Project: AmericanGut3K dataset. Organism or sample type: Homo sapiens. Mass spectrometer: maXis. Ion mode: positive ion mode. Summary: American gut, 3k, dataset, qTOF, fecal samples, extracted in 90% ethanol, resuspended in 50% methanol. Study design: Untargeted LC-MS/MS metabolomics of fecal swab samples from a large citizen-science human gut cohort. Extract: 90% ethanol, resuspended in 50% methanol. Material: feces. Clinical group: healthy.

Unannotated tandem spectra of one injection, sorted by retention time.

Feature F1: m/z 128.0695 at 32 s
#Peak m/z	rel. int.
82.066	411
86.059	999
116.969	344
128.070	833

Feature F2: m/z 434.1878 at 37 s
#Peak m/z	rel. int.
149.013	63
153.099	46
155.059	58
162.059	135
165.094	46
167.083	46
167.123	51
169.097	91
170.086	60
195.078	44
197.101	60
201.071	172
203.088	75
212.091	198
213.087	44
218.070	67
220.113	65
230.099	54
231.088	47
246.084	54
247.128	98
255.150	58
261.954	49
290.090	53
313.301	65
316.185	56
323.154	67
376.156	53
388.180	46
392.173	98
396.150	79
397.149	54
411.003	47
415.158	49
416.171	70
434.190	999

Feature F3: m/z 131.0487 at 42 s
#Peak m/z	rel. int.
84.042	45
86.095	193
103.053	999
104.059	42
105.044	36
131.047	320

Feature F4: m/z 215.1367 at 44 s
#Peak m/z	rel. int.
82.065	31
85.064	34
96.067	32
100.078	48
116.070	999
126.087	30
128.113	48
131.091	30
135.053	32
143.058	34
144.999	32
154.042	30
154.119	30
173.090	35
190.994	41
199.144	32
199.184	33
215.141	829

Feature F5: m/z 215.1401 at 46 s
#Peak m/z	rel. int.
85.049	33
102.054	92
116.070	999
117.075	83
127.981	38
128.107	46
139.075	36
141.094	31
149.070	30
163.058	33
197.093	40
198.079	51
215.139	803

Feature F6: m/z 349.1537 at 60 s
#Peak m/z	rel. int.
80.046	119
86.095	98
121.075	173
122.063	114
124.089	78
134.053	181
136.088	75
147.053	96
148.060	166
150.080	75
153.067	98
163.036	88
165.063	83
173.133	127
174.064	85
180.016	93
182.092	220
183.105	96
186.096	75
200.143	160
201.114	220
230.116	75
232.065	98
237.978	142
241.149	85
261.130	88
267.139	78
279.984	91
303.142	660
304.148	259
307.990	132
326.972	85
331.141	950
332.147	145
347.138	114
349.149	999

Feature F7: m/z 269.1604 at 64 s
#Peak m/z	rel. int.
89.930	96
95.058	67
110.071	457
111.071	82
115.055	70
138.071	102
139.088	70
143.062	55
156.079	128
160.007	79
177.098	52
186.100	52
189.099	61
191.121	61
198.127	58
200.134	61
207.148	61
219.022	67
222.113	70
223.156	169
224.140	96
226.136	76
238.037	55
241.149	82
244.912	67
251.077	58
252.110	67
269.157	999

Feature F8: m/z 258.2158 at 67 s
#Peak m/z	rel. int.
88.073	74
100.076	201
114.089	173
128.106	238
133.027	96
140.072	93
143.119	164
154.125	79
154.941	62
160.131	85
164.982	57
170.066	99
171.095	65
171.120	62
175.114	48
185.024	68
190.081	51
194.090	45
198.011	48
200.089	79
200.127	320
217.007	51
219.021	88
239.120	57
239.138	59
240.129	68
241.097	57
241.156	62
258.219	999

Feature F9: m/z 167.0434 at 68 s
#Peak m/z	rel. int.
86.097	61
102.978	124
103.052	61
121.039	48
122.021	360
140.037	221
143.997	132
159.090	68
162.006	122
167.045	999

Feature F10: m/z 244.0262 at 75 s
#Peak m/z	rel. int.
85.084	178
86.098	207
112.094	215
117.074	244
123.042	385
130.070	148
131.991	126
132.095	229
133.047	229
139.987	281
143.047	215
151.084	229
156.045	118
157.042	185
159.068	222
160.062	155
170.027	163
176.075	237
178.084	192
179.120	252
195.935	274
197.848	266
201.043	155
202.916	185
208.031	170
220.886	141
222.940	311
226.750	296
226.916	141
227.046	252
227.081	999
228.110	215
229.122	185
235.837	200
242.107	170

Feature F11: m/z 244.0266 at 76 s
#Peak m/z	rel. int.
84.952	192
116.068	248
126.090	136
132.100	623
147.055	216
160.037	152
170.019	168
171.060	519
172.012	208
173.070	999
177.099	152
180.085	240
183.026	144
189.107	216
190.034	256
195.128	232
198.077	128
198.112	248
202.067	256
202.125	240
210.053	160
222.105	152
224.075	200
225.032	168
225.070	256
227.046	160
227.079	663
228.078	224
232.050	288
244.030	440

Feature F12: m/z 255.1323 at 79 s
#Peak m/z	rel. int.
84.959	42
102.969	45
111.040	56
120.939	39
122.060	53
130.087	43
132.080	47
133.091	51
137.068	43
141.072	62
143.036	47
148.110	580
158.096	79
159.091	47
165.100	45
165.145	48
171.037	43
175.064	56
175.122	999
176.129	85
178.108	51
179.058	88
190.082	42
193.136	45
201.032	40
213.926	101
215.023	59
219.123	85
233.027	115
233.991	47
237.124	310
238.126	157
239.147	42
242.084	43
251.045	160
255.136	126

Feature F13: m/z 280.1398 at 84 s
#Peak m/z	rel. int.
86.095	32
91.052	80
116.069	649
119.021	36
119.049	166
132.103	62
135.045	49
136.077	999
137.076	86
147.043	37
156.020	39
158.977	67
176.989	129
178.088	37
195.000	50
196.995	41
213.013	63
216.071	37
223.113	30
254.167	36
273.173	42
280.137	180

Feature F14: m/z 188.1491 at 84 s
#Peak m/z	rel. int.
75.023	38
86.095	148
103.120	96
123.079	47
125.060	61
128.103	162
129.109	52
132.042	61
133.078	56
135.948	77
142.034	77
145.133	999
146.061	47
146.135	80
161.071	59
163.959	91
175.130	73
179.103	106
181.949	45
182.953	54
188.146	295

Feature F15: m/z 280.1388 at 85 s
#Peak m/z	rel. int.
114.053	36
116.070	423
117.073	74
119.050	104
127.058	39
132.098	32
136.075	999
137.080	273
138.082	42
141.099	31
147.042	76
150.056	61
151.039	79
176.988	113
178.991	35
195.001	212
197.035	46
213.014	180
217.094	41
219.145	31
239.060	39
244.932	36
245.034	40
257.000	34
259.012	35
262.102	96
263.116	53
273.122	33

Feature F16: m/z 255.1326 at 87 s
#Peak m/z	rel. int.
82.063	53
88.023	67
94.067	53
97.083	69
108.042	74
114.051	57
122.061	127
128.073	65
131.088	60
133.073	91
146.096	108
148.113	813
149.113	98
153.074	108
158.064	53
159.103	55
161.061	67
163.077	55
164.129	72
175.098	88
175.124	999
176.106	165
176.131	129
193.141	115
196.101	69
211.143	60
219.082	69
219.118	229
220.116	84
227.130	86
232.965	62
236.088	57
237.127	401
238.129	170
239.153	189
255.135	84

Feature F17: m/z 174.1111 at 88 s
#Peak m/z	rel. int.
86.059	137
96.993	90
99.072	60
99.918	45
100.076	999
101.058	70
102.056	50
103.973	50
117.022	75
122.016	77
127.005	97
128.109	55
129.101	45
130.075	57
132.001	110
132.063	62
133.925	45
142.100	102
144.081	80
146.076	40
148.114	145
150.001	62
150.017	72
157.080	112
158.060	105
167.944	47

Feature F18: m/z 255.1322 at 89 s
#Peak m/z	rel. int.
84.080	246
84.961	72
119.067	59
131.016	75
133.091	100
143.082	106
148.111	769
149.112	134
150.057	72
150.087	81
151.075	53
161.968	121
164.122	59
165.006	96
166.056	59
166.082	65
166.922	81
175.122	999
176.056	62
176.109	339
179.098	137
195.117	53
201.007	84
209.016	75
210.966	90
215.089	59
219.115	320
220.121	53
231.041	115
237.002	87
237.124	853
238.124	174
239.148	90
251.042	100
251.075	90
255.135	125

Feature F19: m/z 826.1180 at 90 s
#Peak m/z	rel. int.
146.062	171
186.041	62
186.969	55
188.073	381
205.037	60
205.099	414
211.942	72
216.004	95
221.940	55
229.985	58
232.918	62
247.933	109
263.098	83
268.957	67
287.942	155
315.091	76
335.107	69
337.078	55
344.970	55
455.990	67
457.075	55
458.011	65
483.029	55
510.963	67
532.968	58
540.005	217
589.629	74
604.081	69
615.075	69
622.029	999
622.967	55
623.026	199
640.497	74
644.008	88
664.071	76
670.103	69

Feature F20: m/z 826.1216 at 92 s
#Peak m/z	rel. int.
146.061	65
182.081	60
188.070	320
189.076	75
205.097	280
206.096	32
246.928	34
275.902	41
291.936	39
349.970	36
415.969	44
420.015	32
453.028	42
477.986	41
540.003	118
552.592	34
558.015	74
558.440	39
580.000	31
580.222	34
597.619	32
621.959	35
622.029	999
623.036	233
679.663	34

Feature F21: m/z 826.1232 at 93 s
#Peak m/z	rel. int.
123.996	33
146.063	34
188.070	157
205.098	232
331.939	39
539.996	96
557.979	35
600.597	44
622.027	999
623.041	142
624.008	45
644.028	32
644.567	49

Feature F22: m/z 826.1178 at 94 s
#Peak m/z	rel. int.
146.061	103
188.070	244
205.097	354
206.091	37
475.991	55
540.015	109
622.031	999
623.031	175
624.047	52

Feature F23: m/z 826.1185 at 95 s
#Peak m/z	rel. int.
146.058	42
188.070	204
205.099	256
413.974	31
540.004	51
550.602	35
622.028	999
623.031	177
644.005	38

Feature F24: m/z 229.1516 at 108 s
#Peak m/z	rel. int.
86.095	647
116.070	946
117.071	65
229.154	999

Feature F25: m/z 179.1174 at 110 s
#Peak m/z	rel. int.
91.052	56
104.042	45
107.022	52
110.060	119
113.111	47
119.051	60
120.081	51
121.067	43
122.092	49
124.049	37
129.977	58
136.075	95
141.955	41
146.008	76
149.108	52
152.034	62
160.107	43
179.120	999

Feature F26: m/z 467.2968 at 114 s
#Peak m/z	rel. int.
85.082	64
86.086	68
116.069	161
117.076	62
120.079	109
123.055	60
124.090	60
142.071	64
148.040	66
169.090	60
170.961	64
201.048	50
207.993	52
215.076	56
229.156	999
269.144	102
276.139	64
282.152	66
286.114	68
299.173	56
300.102	88
301.109	80
302.110	54
303.167	72
317.193	66
341.006	54
353.114	60
368.119	54
377.119	50
379.666	66
401.222	56
404.193	58
427.187	78
439.060	56
449.199	76
464.129	58

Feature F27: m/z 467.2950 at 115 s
#Peak m/z	rel. int.
86.092	53
116.070	219
132.065	48
147.041	65
147.082	41
166.055	51
170.043	46
200.074	46
229.153	999
230.161	58
231.171	44
233.099	51
239.137	48
240.102	48
241.128	48
244.138	48
247.148	41
248.115	46
257.122	49
266.082	51
272.027	49
298.994	42
309.107	49
318.058	56
326.139	46
328.094	54
331.040	54
339.168	42
350.933	44
407.136	44
430.055	42
436.140	48
448.236	70
449.148	46
449.233	44
464.241	58

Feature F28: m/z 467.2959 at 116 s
#Peak m/z	rel. int.
116.070	215
117.073	106
136.076	84
140.070	100
160.028	100
163.080	78
169.011	121
177.116	137
182.053	72
199.090	96
202.082	81
229.156	999
232.098	112
271.151	72
279.053	87
282.171	93
287.089	84
298.128	81
304.167	75
308.011	75
312.139	81
319.124	90
334.162	103
360.971	75
394.035	87
405.187	78
417.672	93
447.227	96
450.156	237
451.173	93
452.253	81
453.222	78
464.198	87
465.162	84
465.297	90
465.693	96

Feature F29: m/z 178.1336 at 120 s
#Peak m/z	rel. int.
99.040	34
111.107	55
117.932	48
119.047	101
131.084	37
132.087	34
133.085	34
136.027	35
136.088	78
146.958	35
149.105	72
150.053	40
151.120	31
152.045	28
152.066	55
158.960	35
165.010	46
178.132	999

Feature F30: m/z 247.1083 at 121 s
#Peak m/z	rel. int.
83.048	22
107.049	35
120.044	32
121.064	28
131.067	122
132.046	51
133.048	23
138.875	20
149.066	28
154.124	27
156.081	68
159.057	36
159.083	26
167.009	35
174.091	20
182.113	50
185.077	24
186.080	42
188.066	47
190.086	28
199.007	21
200.060	23
200.097	27
200.130	42
201.101	19
211.102	40
218.877	25
223.042	30
228.099	24
229.096	427
229.132	25
230.047	22
230.100	81
231.082	22
243.112	20
247.110	999

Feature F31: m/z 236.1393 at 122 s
#Peak m/z	rel. int.
82.061	483
98.974	466
119.060	333
121.099	350
131.950	549
136.108	283
137.109	999
147.017	599
149.060	433
157.081	333
162.051	333
163.087	433
172.892	383
176.048	316
189.100	416
190.096	416
192.154	632
201.045	632
201.096	500
201.127	599
202.050	300
205.103	500
207.064	400
207.108	832
214.074	500
219.070	483
219.112	366
220.094	383
220.137	316
226.076	566
227.029	316
228.112	449
228.911	300

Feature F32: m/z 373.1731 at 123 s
#Peak m/z	rel. int.
110.069	70
114.055	72
116.068	107
130.051	80
134.983	74
136.074	78
151.122	74
171.078	68
182.091	74
208.112	85
217.093	78
220.117	70
226.120	87
232.107	97
238.301	93
241.156	64
251.063	76
265.123	78
278.077	103
279.064	66
283.137	239
302.181	93
307.132	72
308.051	66
309.106	118
313.158	85
328.178	68
329.141	138
353.208	107
355.421	74
357.176	85
366.196	66
371.154	74
371.191	429
371.667	68
373.170	999

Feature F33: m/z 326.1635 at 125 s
#Peak m/z	rel. int.
110.070	146
114.056	103
125.076	140
128.070	160
130.092	94
130.108	86
160.057	157
165.104	80
170.047	92
175.005	92
175.040	80
180.114	117
200.134	115
203.123	120
217.088	135
218.981	89
220.119	910
221.121	169
222.121	103
225.121	392
234.967	120
247.053	155
261.032	241
270.157	103
274.080	83
275.099	92
279.134	103
282.181	86
291.081	106
295.019	129
307.075	137
308.028	180
317.122	115
324.114	135
324.147	109
326.161	999

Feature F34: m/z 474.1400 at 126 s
#Peak m/z	rel. int.
85.028	97
102.060	103
153.061	110
157.064	107
167.046	100
195.080	146
195.144	117
229.158	156
248.051	113
251.087	163
261.040	103
263.066	103
263.145	146
267.105	120
273.093	110
279.114	120
287.119	127
291.201	150
296.115	100
297.311	107
300.072	107
316.167	117
320.109	100
342.129	103
343.128	120
349.125	100
366.118	133
377.102	130
384.054	100
412.140	220
413.144	127
414.150	113
447.085	110
471.250	137
472.159	160
474.141	999

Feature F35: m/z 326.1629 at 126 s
#Peak m/z	rel. int.
83.047	117
114.069	83
125.072	147
128.072	98
129.067	60
149.130	68
152.075	60
153.985	66
160.061	205
165.135	64
173.074	119
180.082	60
195.088	72
199.065	64
200.094	62
202.110	192
210.091	64
217.103	81
220.118	516
221.142	64
224.125	107
225.124	175
226.133	75
233.037	130
235.006	62
246.044	166
246.112	151
254.059	68
280.152	72
281.994	85
283.143	62
307.164	98
324.150	194
324.181	109
324.203	98
326.160	999

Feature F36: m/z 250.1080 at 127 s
#Peak m/z	rel. int.
114.055	993
115.058	52
116.072	32
117.069	30
117.104	38
121.079	34
122.013	34
128.068	69
129.077	34
131.085	30
137.044	37
137.100	35
151.089	30
158.097	47
163.086	38
170.064	33
171.106	34
174.061	30
196.019	35
200.091	38
201.128	39
203.088	70
204.098	78
207.075	31
208.061	31
223.073	33
229.060	38
233.131	41
248.168	38
250.109	999

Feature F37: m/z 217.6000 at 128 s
#Peak m/z	rel. int.
83.061	40
84.080	91
86.095	56
91.053	51
102.060	54
108.040	40
119.160	62
128.080	54
133.050	49
137.086	54
142.064	65
142.094	198
143.070	155
144.046	57
144.079	999
145.082	161
151.113	54
155.057	53
155.085	102
156.024	48
157.070	48
159.091	45
163.091	46
164.088	54
168.104	65
171.108	62
177.078	117
181.089	54
184.074	48
195.098	252
197.047	54
201.117	73
203.146	57
209.121	49
210.094	61
213.003	51

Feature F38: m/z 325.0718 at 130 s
#Peak m/z	rel. int.
85.027	123
85.073	106
91.073	113
105.028	100
116.069	106
120.084	252
121.031	106
128.068	139
136.059	133
142.046	153
162.010	299
166.085	129
178.129	169
194.034	100
195.059	156
199.074	199
220.112	143
225.127	106
237.129	110
239.076	315
245.093	113
250.042	113
261.000	252
279.070	169
279.170	159
280.140	126
281.081	999
289.202	103
300.126	106
305.104	153
307.094	113
308.058	129
309.017	269
323.169	100
323.211	163
325.075	222

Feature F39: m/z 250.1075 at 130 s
#Peak m/z	rel. int.
84.081	42
110.075	59
114.054	999
115.057	86
116.065	51
130.088	50
131.085	50
145.075	157
157.079	44
158.094	39
158.117	39
159.097	64
164.039	120
177.068	58
177.102	61
180.035	56
182.087	40
188.079	45
189.049	61
190.150	51
192.070	37
193.100	44
197.088	45
199.099	53
204.093	39
205.109	40
206.122	42
210.049	53
212.126	44
217.043	44
221.087	37
224.755	40
231.120	100
232.031	50
232.072	51
250.109	740

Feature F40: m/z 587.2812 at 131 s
#Peak m/z	rel. int.
172.076	100
185.086	32
196.078	38
198.060	32
200.107	317
201.115	47
217.134	200
226.048	35
226.087	83
251.083	30
261.125	108
269.092	68
270.074	97
271.080	64
287.105	55
305.113	999
306.118	245
